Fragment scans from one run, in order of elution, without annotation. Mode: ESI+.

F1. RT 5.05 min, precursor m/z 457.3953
70.0319 39; 72.0480 81; 86.0665 45; 116.0447 490; 147.0926 34; 158.0597 210; 184.9608 55; 194.9838 56; 337.2708 42; 380.3127 147; 398.3183 461; 399.3253 123; 457.3950 1000

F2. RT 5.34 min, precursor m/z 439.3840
83.0539 97; 97.0736 55; 116.0444 61; 121.0775 43; 135.0905 48; 162.9802 45; 191.0877 139; 213.0353 44; 265.2400 341; 279.1902 42; 334.3015 109; 336.3174 186; 380.3067 1000; 381.3093 298; 437.1859 141; 439.3821 792

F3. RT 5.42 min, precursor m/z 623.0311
269.9219 54; 331.9434 105; 333.9409 61; 351.9516 83; 353.9505 41; 393.9635 203; 413.9704 116; 415.9673 147; 455.9820 180; 457.9767 59; 475.9897 181; 477.9841 365; 540.0045 1000; 541.0081 104; 558.0156 243; 623.0317 943

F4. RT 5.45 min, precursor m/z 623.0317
125.9665 48; 289.9295 77; 331.9436 108; 351.9526 99; 373.9554 43; 393.9659 159; 395.9587 43; 413.9698 151; 415.9667 109; 455.9804 223; 457.9774 59; 475.9902 181; 477.9869 387; 540.0031 1000; 541.0076 88; 558.0153 272; 623.0330 978

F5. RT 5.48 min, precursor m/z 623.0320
274.9202 38; 287.9342 52; 289.9300 63; 291.9268 44; 329.9475 39; 331.9431 114; 349.9554 38; 351.9534 66; 373.9564 39; 393.9639 167; 395.9575 53; 413.9696 124; 415.9674 130; 455.9818 153; 457.9782 49; 475.9902 191; 477.9852 329; 478.9861 39; 540.0039 919; 541.0050 84; 558.0163 294; 623.0317 1000

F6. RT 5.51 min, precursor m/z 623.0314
269.9246 39; 287.9357 40; 289.9302 84; 331.9445 89; 351.9545 81; 353.9476 53; 373.9554 57; 393.9637 184; 413.9706 132; 415.9655 113; 455.9821 216; 457.9769 60; 475.9900 225; 477.9850 424; 478.9864 43; 540.0042 975; 541.0094 100; 558.0142 331; 559.0200 48; 623.0344 1000

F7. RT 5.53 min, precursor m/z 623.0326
269.9243 50; 287.9355 44; 289.9301 83; 329.9462 59; 331.9430 77; 333.9392 42; 351.9523 65; 353.9496 55; 391.9658 41; 393.9637 206; 395.9614 52; 413.9712 166; 415.9621 78; 455.9814 212; 457.9804 68; 475.9900 203; 477.9851 355; 540.0033 993; 541.0127 41; 558.0151 337; 559.0154 45; 623.0316 1000

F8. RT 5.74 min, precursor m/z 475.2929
147.0948 62; 251.0311 742; 252.0361 135; 307.0968 1000; 308.1024 180; 363.1644 771; 364.1684 212; 365.1745 43; 419.2224 43

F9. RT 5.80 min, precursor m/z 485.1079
151.1283 39; 223.0519 40; 225.0240 40; 225.0480 45; 227.0308 102; 281.0353 38; 283.0374 46; 301.0406 50; 485.1060 1000

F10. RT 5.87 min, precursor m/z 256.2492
88.0483 92; 102.0633 162; 130.0967 61; 135.0944 50; 158.1346 51; 225.1062 50; 254.2303 79; 256.2487 1000

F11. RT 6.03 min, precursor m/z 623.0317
245.9238 44; 289.9321 51; 290.9128 40; 331.9436 112; 333.9442 53; 351.9487 76; 393.9637 282; 395.9591 51; 413.9743 113; 415.9634 166; 416.9580 44; 455.9812 222; 457.9767 69; 475.9897 228; 477.9847 322; 478.9835 44; 540.0041 973; 541.0085 117; 558.0139 315; 623.0320 1000

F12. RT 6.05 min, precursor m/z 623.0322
269.9230 48; 289.9294 48; 290.9157 55; 331.9458 73; 351.9511 64; 352.9354 38; 353.9460 44; 391.9717 38; 393.9652 208; 413.9704 96; 415.9659 143; 416.9569 48; 455.9813 157; 457.9858 38; 475.9886 207; 477.9834 348; 478.9891 59; 540.0030 876; 541.0046 71; 558.0154 270; 623.0294 1000

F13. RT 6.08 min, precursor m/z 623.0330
247.9166 37; 289.9321 60; 290.9199 44; 291.9276 40; 311.9376 42; 331.9436 120; 351.9496 80; 353.9436 56; 393.9617 200; 395.9582 46; 413.9722 115; 415.9656 135; 455.9831 169; 457.9791 65; 475.9888 171; 477.9844 361; 540.0036 868; 541.0073 82; 558.0148 296; 623.0311 1000

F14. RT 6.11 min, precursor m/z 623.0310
287.9366 51; 289.9320 40; 290.9156 39; 291.9273 55; 311.9395 39; 331.9431 87; 333.9407 45; 351.9498 107; 391.9714 40; 393.9620 132; 395.9594 41; 413.9692 98; 415.9665 152; 455.9814 166; 457.9780 86; 475.9910 201; 477.9864 325; 540.0037 932; 541.0049 90; 558.0143 303; 623.0326 1000

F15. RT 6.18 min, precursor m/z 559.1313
162.0295 40; 181.0635 36; 196.8470 35; 335.1404 34; 357.0612 36; 557.3680 35; 559.1298 1000

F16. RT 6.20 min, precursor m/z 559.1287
176.0475 21; 224.0409 25; 299.0428 26; 300.0474 26; 355.0550 44; 356.0682 29; 357.0556 35; 358.0590 28; 557.4116 32; 559.1274 1000

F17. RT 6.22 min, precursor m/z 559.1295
207.0138 39; 209.0093 30; 223.0464 155; 224.0458 57; 225.0427 138; 226.0249 51; 227.0282 58; 266.9875 31; 268.9818 51; 283.0393 51; 284.9983 62; 285.9995 41; 286.9936 92; 299.0479 93; 301.0458 80; 301.1988 241; 302.0474 49; 302.2046 46; 356.0602 73; 357.0558 167; 358.0569 78; 559.1290 1000

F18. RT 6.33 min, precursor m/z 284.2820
88.0478 75; 102.0634 104; 116.0783 47; 135.0940 45; 152.0374 93; 240.2489 73; 284.2827 1000

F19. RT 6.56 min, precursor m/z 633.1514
176.0082 33; 184.8674 30; 223.0483 111; 225.0369 66; 227.0245 52; 283.0320 29; 284.9939 79; 286.9997 32; 299.0098 32; 299.0495 43; 300.0536 31; 301.0483 62; 343.0110 35; 355.0615 121; 356.0651 57; 357.0578 133; 358.0608 72; 631.4813 35; 633.1508 1000

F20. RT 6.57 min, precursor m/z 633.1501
149.0196 19; 176.0456 16; 184.8676 17; 223.0486 64; 225.0447 42; 226.0360 26; 268.9862 18; 284.0355 19; 284.9972 29; 286.9962 62; 299.0533 35; 300.0488 38; 355.0563 78; 356.0632 64; 357.0593 114; 358.0602 42; 361.0190 34; 373.0872 27; 374.0944 20; 431.0786 31; 631.4579 17; 633.1491 1000

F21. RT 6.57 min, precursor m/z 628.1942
73.0146 124; 167.0375 55; 207.0143 80; 223.0462 417; 224.0456 131; 225.0270 234; 266.9857 144; 281.0380 129; 284.9974 300; 285.9968 116; 299.0490 336; 300.0523 147; 341.0100 94; 355.0606 1000; 356.0616 388; 357.0577 242; 359.0189 230; 360.0207 109; 371.0927 238; 372.0922 119; 373.0904 65; 429.0854 122

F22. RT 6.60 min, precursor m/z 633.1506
73.0149 47; 123.0179 40; 176.0433 49; 223.0479 96; 224.0541 59; 225.0454 92; 227.0234 44; 284.7990 61; 284.9975 65; 285.9947 90; 286.9986 60; 299.0474 68; 300.0526 71; 301.0460 88; 355.0613 118; 356.0593 142; 357.0586 198; 358.0591 77; 359.0181 66; 373.0803 50; 431.0854 48; 633.1512 1000

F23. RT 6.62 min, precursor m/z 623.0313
269.9242 40; 289.9282 41; 329.9456 49; 331.9445 114; 351.9498 118; 353.9464 46; 373.9567 46; 393.9625 224; 413.9700 112; 415.9639 80; 455.9818 213; 457.9812 51; 475.9898 147; 477.9832 271; 478.9754 55; 540.0037 881; 541.0059 90; 558.0154 333; 559.0159 52; 623.0312 1000

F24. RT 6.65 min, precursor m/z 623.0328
125.9680 47; 287.9353 48; 289.9318 88; 329.9484 52; 331.9436 133; 351.9494 84; 353.9472 70; 371.9599 47; 373.9529 60; 393.9620 183; 411.9712 47; 413.9705 192; 415.9662 166; 455.9832 159; 457.9775 87; 475.9879 259; 477.9835 410; 478.9817 51; 540.0051 954; 541.0067 85; 558.0139 369; 623.0320 1000

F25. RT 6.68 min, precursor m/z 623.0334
289.9314 68; 290.9167 42; 291.9302 50; 331.9431 144; 351.9461 55; 353.9455 65; 393.9612 174; 413.9702 106; 415.9669 124; 455.9811 167; 457.9742 62; 475.9888 194; 477.9865 340; 540.0035 1000; 541.0084 110; 558.0166 323; 623.0325 830

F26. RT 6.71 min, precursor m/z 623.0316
287.9324 39; 290.9139 56; 329.9482 72; 331.9446 85; 351.9548 51; 353.9489 37; 393.9634 162; 413.9725 116; 415.9686 88; 455.9820 196; 475.9919 179; 477.9854 287; 478.9846 70; 540.0032 742; 541.0060 57; 558.0149 273; 559.0261 37; 623.0320 1000

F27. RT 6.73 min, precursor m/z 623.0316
269.9226 45; 289.9319 46; 331.9411 85; 333.9432 72; 353.9447 51; 393.9610 185; 413.9700 159; 415.9657 151; 455.9834 195; 475.9892 182; 477.9876 358; 540.0034 888; 541.0098 119; 558.0151 333; 623.0316 1000

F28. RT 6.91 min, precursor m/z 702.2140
149.0204 82; 167.0337 98; 223.0480 370; 224.0471 106; 225.0306 130; 266.9848 94; 281.0377 161; 284.9974 279; 287.0006 86; 299.0520 529; 341.0108 193; 355.0600 1000; 356.0620 464; 357.0585 189; 359.0201 482; 360.0162 123; 371.0950 303; 372.0952 121; 373.0850 86; 429.0810 268; 430.0800 88; 431.0793 81

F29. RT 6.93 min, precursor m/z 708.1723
223.0491 36; 224.0472 48; 225.0408 57; 285.9977 29; 286.9958 40; 299.0468 32; 300.0493 39; 301.0444 48; 302.0451 28; 355.0621 64; 356.0627 84; 357.0579 129; 358.0602 67; 359.0256 32; 361.0148 35; 362.0191 37; 372.0913 35; 373.0927 39; 430.0805 35; 431.0780 49; 433.0818 28; 708.1717 1000

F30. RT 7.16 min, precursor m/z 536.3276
105.0435 63; 196.0839 62; 203.0341 86; 209.0543 67; 253.0260 696; 254.0298 62; 271.0404 78; 281.2819 155; 282.2655 979; 283.2658 69; 299.2950 134; 309.0956 989; 310.0946 185; 365.0891 65; 365.1592 945; 366.1634 237; 383.1772 68; 421.2228 129; 422.2336 87; 499.2708 1000; 500.2617 76; 533.3334 79

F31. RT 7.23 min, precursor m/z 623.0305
125.9662 56; 287.9334 39; 289.9275 56; 290.9219 49; 311.9362 41; 329.9490 69; 331.9412 106; 351.9517 47; 393.9612 118; 395.9616 46; 413.9717 124; 415.9627 125; 455.9841 120; 475.9914 165; 477.9841 336; 540.0044 958; 541.0051 95; 558.0157 309; 623.0312 1000

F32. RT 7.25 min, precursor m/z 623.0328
190.8811 42; 269.9261 44; 274.9208 38; 291.9253 69; 331.9427 104; 353.9491 75; 373.9572 52; 391.9663 38; 393.9621 305; 395.9604 37; 413.9699 171; 415.9680 86; 455.9823 153; 457.9769 46; 475.9914 193; 477.9857 388; 478.9806 66; 540.0045 898; 541.0076 107; 558.0157 265; 559.0218 54; 623.0319 1000

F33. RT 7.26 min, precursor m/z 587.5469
80.9166 21; 123.0196 19; 123.0545 19; 184.9632 21; 365.1052 36; 527.1543 33; 585.3937 17; 585.4525 23; 585.5248 21; 587.5488 1000

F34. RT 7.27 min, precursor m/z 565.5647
281.2838 184; 282.2658 949; 283.2705 208; 299.2941 271; 309.3184 180; 310.2995 1000; 311.3005 172; 327.3233 235; 328.3278 67; 565.5621 51

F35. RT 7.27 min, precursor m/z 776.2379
73.0162 74; 149.0225 98; 223.0476 242; 224.0478 79; 225.0265 85; 281.0396 182; 285.0006 161; 299.0496 406; 300.0497 143; 341.0081 83; 355.0604 1000; 356.0628 263; 357.0592 220; 359.0180 234; 360.0189 114; 371.0920 312; 372.0965 80; 373.0845 80; 429.0818 248; 430.0842 71; 431.0795 88; 445.1144 110

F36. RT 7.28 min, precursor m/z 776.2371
73.0151 75; 149.0211 87; 167.0352 74; 223.0464 341; 225.0276 94; 266.9861 101; 281.0387 181; 284.9963 193; 297.0686 89; 299.0503 415; 300.0489 152; 341.0084 95; 355.0613 1000; 356.0620 312; 357.0582 189; 359.0206 276; 360.0209 108; 371.0920 351; 372.0915 134; 429.0826 230; 430.0840 94; 445.1142 80

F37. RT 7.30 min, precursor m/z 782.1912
224.0468 74; 281.0375 54; 283.0419 47; 286.9911 77; 299.0551 95; 300.0514 54; 301.0483 81; 302.0495 50; 355.0624 176; 356.0612 188; 357.0594 202; 358.0523 90; 359.0222 76; 359.0544 53; 360.0249 70; 361.0186 145; 362.0155 61; 365.0953 52; 371.0906 58; 373.0888 62; 374.0920 73; 782.1898 1000

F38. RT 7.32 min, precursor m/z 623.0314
289.9295 58; 291.9254 45; 331.9428 116; 351.9505 47; 353.9477 52; 373.9581 59; 393.9659 159; 413.9701 114; 415.9650 111; 455.9847 115; 457.9821 93; 475.9916 209; 477.9855 361; 540.0030 930; 541.0093 80; 558.0173 269; 559.0214 63; 623.0322 1000

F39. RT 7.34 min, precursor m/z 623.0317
125.9667 45; 289.9347 43; 311.9352 49; 331.9436 69; 351.9523 59; 393.9614 155; 413.9715 88; 415.9660 109; 433.9782 46; 455.9841 157; 457.9754 39; 475.9872 175; 477.9849 294; 540.0038 806; 541.0084 99; 558.0135 235; 559.0164 59; 623.0314 1000

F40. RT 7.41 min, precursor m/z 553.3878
181.0643 51; 184.8720 59; 195.0816 40; 223.0484 71; 263.1825 65; 313.1711 1000; 314.1669 96; 315.1700 48; 355.0604 94; 550.5782 46; 550.6295 411; 551.2953 54; 551.3529 669; 551.6315 165; 553.3858 390

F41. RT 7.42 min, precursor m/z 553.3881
263.1849 81; 313.1699 1000; 314.1735 180; 550.6255 272; 551.3517 339; 551.6324 178; 553.3860 490

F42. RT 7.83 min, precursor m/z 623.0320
287.9377 49; 289.9314 80; 291.9283 86; 292.9089 42; 310.9944 42; 331.9432 158; 393.9686 149; 395.9658 63; 413.9683 103; 414.9671 48; 415.9611 167; 455.9803 125; 456.9910 43; 475.9901 206; 476.9843 51; 477.9833 421; 540.0053 956; 541.0001 124; 558.0141 276; 620.4417 73; 621.4436 59; 623.0311 1000

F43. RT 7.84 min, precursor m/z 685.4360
164.9898 39; 176.0107 40; 190.8822 58; 197.0590 36; 519.2659 35; 683.4349 327; 683.5095 40; 683.6392 33; 685.4381 1000

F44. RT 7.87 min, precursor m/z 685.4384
76.0439 52; 162.8862 59; 176.0477 69; 190.8817 47; 622.0264 43; 683.4356 497; 683.6320 64; 685.4406 1000

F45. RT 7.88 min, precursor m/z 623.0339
123.0168 54; 176.0424 69; 187.9893 49; 267.9294 45; 289.9308 54; 291.9341 44; 351.9529 48; 393.9631 203; 395.9567 48; 413.9704 148; 415.9693 89; 455.9905 114; 457.9773 81; 475.9937 122; 477.9870 215; 540.0047 729; 541.0004 133; 558.0129 139; 559.0245 49; 620.4398 55; 621.4061 77; 623.0343 1000

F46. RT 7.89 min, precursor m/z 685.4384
89.0125 47; 123.0889 43; 184.9578 43; 190.8813 47; 383.1471 46; 499.4455 41; 683.4310 452; 683.6201 61; 685.4366 1000

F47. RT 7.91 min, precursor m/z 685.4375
123.0150 42; 133.0601 51; 148.9566 41; 161.9895 40; 177.0928 39; 190.8832 45; 221.1016 36; 365.0918 51; 683.4316 577; 683.6403 53; 685.4349 1000

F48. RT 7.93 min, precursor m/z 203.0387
119.0338 295; 122.0477 278; 134.0509 337; 146.0393 435; 156.1524 1000; 158.0954 388; 160.0644 287; 163.0127 637; 164.0163 473; 184.1140 468; 188.0215 983

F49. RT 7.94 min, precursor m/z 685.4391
176.0443 55; 182.0606 46; 203.0351 75; 278.1791 49; 365.0985 68; 683.3699 66; 683.4355 601; 683.5576 57; 683.6282 50; 685.4352 1000

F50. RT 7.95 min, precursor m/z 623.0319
176.0099 45; 274.9285 60; 282.2636 65; 289.9319 53; 290.9109 61; 310.3002 51; 339.1651 71; 351.9470 82; 393.9646 102; 413.9739 91; 415.9702 200; 455.9811 141; 457.9796 49; 475.9901 250; 477.9860 229; 478.9790 59; 540.0032 908; 541.0040 142; 558.0184 375; 559.0145 68; 621.4055 83; 623.0299 1000

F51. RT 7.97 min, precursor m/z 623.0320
125.9707 64; 184.9584 53; 248.9653 50; 284.8026 50; 290.9173 50; 305.2013 61; 309.9427 54; 331.9451 73; 351.9539 64; 353.9474 77; 393.9613 164; 411.9669 58; 413.9651 109; 415.9604 104; 455.9815 133; 475.9898 189; 477.9841 305; 540.0032 916; 541.0105 97; 558.0154 338; 621.4094 74; 623.0323 1000

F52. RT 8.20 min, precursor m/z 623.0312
176.0423 88; 181.0610 58; 184.9609 73; 265.9359 51; 287.9378 94; 289.9302 93; 331.9459 137; 351.9579 54; 393.9633 148; 413.9733 136; 415.9661 121; 455.9854 140; 457.9716 81; 475.9916 214; 477.9812 273; 540.0029 782; 541.0032 97; 558.0142 220; 619.4464 56; 620.4320 93; 621.4194 49; 623.0289 1000

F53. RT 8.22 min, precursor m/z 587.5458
171.0831 38; 179.0845 44; 184.9583 53; 223.0260 41; 365.0977 130; 527.1607 82; 584.5975 39; 585.4473 470; 587.5453 1000

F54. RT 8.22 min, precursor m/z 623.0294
176.0462 85; 184.9611 74; 209.1008 72; 242.9265 131; 331.9471 95; 351.9505 74; 353.9452 105; 393.9611 261; 413.9715 153; 414.9550 76; 415.9677 84; 455.9821 75; 475.9945 253; 477.9845 343; 494.0175 77; 540.0031 1000; 541.0071 162; 558.0183 271; 619.4400 90; 620.4443 85; 621.4401 95; 623.0291 777

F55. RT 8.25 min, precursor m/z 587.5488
119.0671 32; 133.0656 33; 184.9584 31; 215.0163 32; 242.9192 42; 292.2198 32; 331.1794 30; 338.0566 38; 365.1007 50; 527.1519 71; 585.2245 32; 585.4500 53; 587.5471 1000

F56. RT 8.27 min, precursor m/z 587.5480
130.1344 34; 137.0334 39; 165.0703 33; 176.0452 38; 179.0092 39; 184.9572 42; 346.9685 35; 365.0887 58; 459.3257 42; 527.1580 52; 584.2767 33; 585.4545 50; 587.5468 1000

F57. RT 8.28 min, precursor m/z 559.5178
124.0190 37; 184.8745 42; 261.2120 37; 365.0901 40; 557.4372 184; 559.5172 1000

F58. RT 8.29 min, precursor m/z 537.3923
80.9191 58; 105.0425 29; 132.9631 42; 176.0439 35; 184.9625 37; 203.0361 79; 256.2539 43; 262.2445 34; 282.2688 387; 283.2682 94; 284.2758 50; 297.1181 35; 299.0486 28; 299.2937 90; 311.2841 62; 349.1630 38; 365.1022 42; 365.1632 37; 366.1046 28; 499.2888 57; 535.2953 33; 537.3910 1000

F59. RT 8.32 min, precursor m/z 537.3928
133.0601 19; 164.9948 31; 176.0461 21; 184.8727 18; 184.9606 50; 195.0776 23; 204.0421 21; 233.0990 20; 242.9238 30; 256.2523 52; 262.2442 23; 264.2537 27; 281.2763 64; 282.2679 189; 283.2673 56; 284.2799 25; 311.2860 29; 366.1047 27; 499.2725 21; 535.2575 26; 535.2957 23; 537.3915 1000

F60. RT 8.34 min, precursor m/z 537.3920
97.0359 12; 123.0159 14; 132.0777 16; 176.0456 24; 184.9611 14; 204.0414 12; 237.1000 12; 256.2489 46; 262.2376 24; 282.2692 117; 283.2610 38; 284.2830 26; 285.2868 18; 299.2884 14; 300.2993 12; 309.0871 16; 311.2863 30; 535.2851 13; 537.3920 1000

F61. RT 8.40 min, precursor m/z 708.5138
80.9176 42; 439.1975 108; 440.1995 64; 495.2618 793; 496.2654 297; 497.2675 47; 551.3289 936; 552.3290 359; 607.3919 1000; 608.3975 314; 609.4034 56; 663.4545 783; 664.4569 399; 665.4636 79; 705.5350 67; 708.5095 60

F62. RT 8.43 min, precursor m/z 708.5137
439.1965 132; 495.2646 754; 496.2659 289; 497.2734 57; 551.3276 861; 552.3306 367; 553.3417 99; 607.3919 1000; 608.3951 454; 609.3961 86; 663.4563 763; 664.4594 341; 665.4575 53; 706.5154 40

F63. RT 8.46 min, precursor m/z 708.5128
383.1386 44; 439.1978 128; 440.2075 67; 495.2625 930; 496.2678 288; 551.3276 1000; 552.3314 412; 553.3282 84; 607.3923 906; 608.3947 517; 609.3951 89; 663.4540 715; 664.4572 410; 665.4684 80; 708.5103 46

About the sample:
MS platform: impact HD
Sample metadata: medium: ISP2 agar; method: C18 reversed phase, positive ESI, Q-TOF (impact HD); run type: medium control; extract: 50% methanol in water
Title: Amycolatopsis sp AA4 - small dataset
Keywords: Amycolatopsis, Actinobacteria
